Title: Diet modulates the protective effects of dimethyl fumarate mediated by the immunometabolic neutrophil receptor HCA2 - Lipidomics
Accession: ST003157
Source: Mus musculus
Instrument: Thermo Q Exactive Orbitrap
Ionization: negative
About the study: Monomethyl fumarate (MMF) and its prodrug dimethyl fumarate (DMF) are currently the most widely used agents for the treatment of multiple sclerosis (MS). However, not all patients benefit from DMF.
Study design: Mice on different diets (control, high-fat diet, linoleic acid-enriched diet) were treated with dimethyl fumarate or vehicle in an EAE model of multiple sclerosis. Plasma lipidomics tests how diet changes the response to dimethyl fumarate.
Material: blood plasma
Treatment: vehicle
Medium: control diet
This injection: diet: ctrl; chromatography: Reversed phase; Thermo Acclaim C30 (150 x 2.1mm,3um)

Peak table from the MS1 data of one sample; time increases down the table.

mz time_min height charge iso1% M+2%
650.871 36.93 3.5e4 - - -
300.006 36.95 3.5e4 - - -
469.782 36.98 3.5e5 1 13 -
483.798 36.98 3.1e5 1 16 -
500.786 36.98 2.2e5 - - -
352.854 36.98 2.0e5 - - -
674.727 36.98 1.8e5 1 19 -
512.801 36.98 1.7e5 - - -
514.801 36.98 1.6e5 - - -
366.870 36.98 1.4e5 - - -
688.743 36.98 1.2e5 - - -
497.814 36.98 1.2e5 - - -
660.712 36.98 1.2e5 - - -
413.793 36.98 1.0e5 - - -
502.781 36.98 8.0e4 - - -
465.788 36.98 7.5e4 1 19 97
571.851 36.98 7.2e4 1 23 -
557.835 36.98 6.9e4 - - -
481.803 36.98 6.6e4 - - -
427.808 36.98 6.4e4 - - -
553.805 36.98 6.2e4 - - -
516.797 36.98 6.1e4 - - -
479.804 36.98 6.1e4 - - -
670.733 36.98 5.8e4 - - -
528.817 36.98 5.5e4 - - -
496.791 36.98 5.5e4 - - -
483.834 36.98 5.4e4 1 27 -
702.759 36.98 4.9e4 - - -
539.789 36.98 4.8e4 - - -
656.718 36.98 4.3e4 - - -
366.907 36.98 4.1e4 1 36 -
672.733 36.98 4.1e4 - - -
380.886 36.98 4.0e4 - - -
395.782 36.98 4.0e4 - - -
557.800 36.98 3.9e4 - - -
497.850 36.98 3.9e4 - - -
543.783 36.98 3.5e4 - - -
510.806 36.98 3.4e4 - - -
585.867 36.98 3.3e4 - - -
686.748 36.98 3.3e4 1 37 -
658.716 36.98 3.2e4 - - -
567.821 36.98 3.1e4 - - -
420.843 36.98 3.1e4 - - -
409.798 36.98 2.8e4 - - -
553.803 37.63 6.2e5 1 19 -
567.818 37.63 3.9e5 - - -
539.787 37.63 3.5e5 - - -
493.818 37.63 2.8e5 - - -
390.870 37.63 1.7e5 - - -
475.808 37.63 1.7e5 - - -
461.793 37.63 1.6e5 - - -
521.814 37.63 1.3e5 - - -
477.806 37.63 1.3e5 - - -
498.851 37.63 1.2e5 - - -
567.855 37.63 1.2e5 - - -
362.875 37.63 1.1e5 - - -
581.834 37.63 1.1e5 - - -
553.839 37.63 9.9e4 - - -
539.823 37.63 9.5e4 - - -
507.798 37.63 8.6e4 - - -
526.851 37.63 7.8e4 - - -
537.791 37.63 7.8e4 - - -
376.891 37.63 7.3e4 - - -
572.855 37.63 6.4e4 - - -
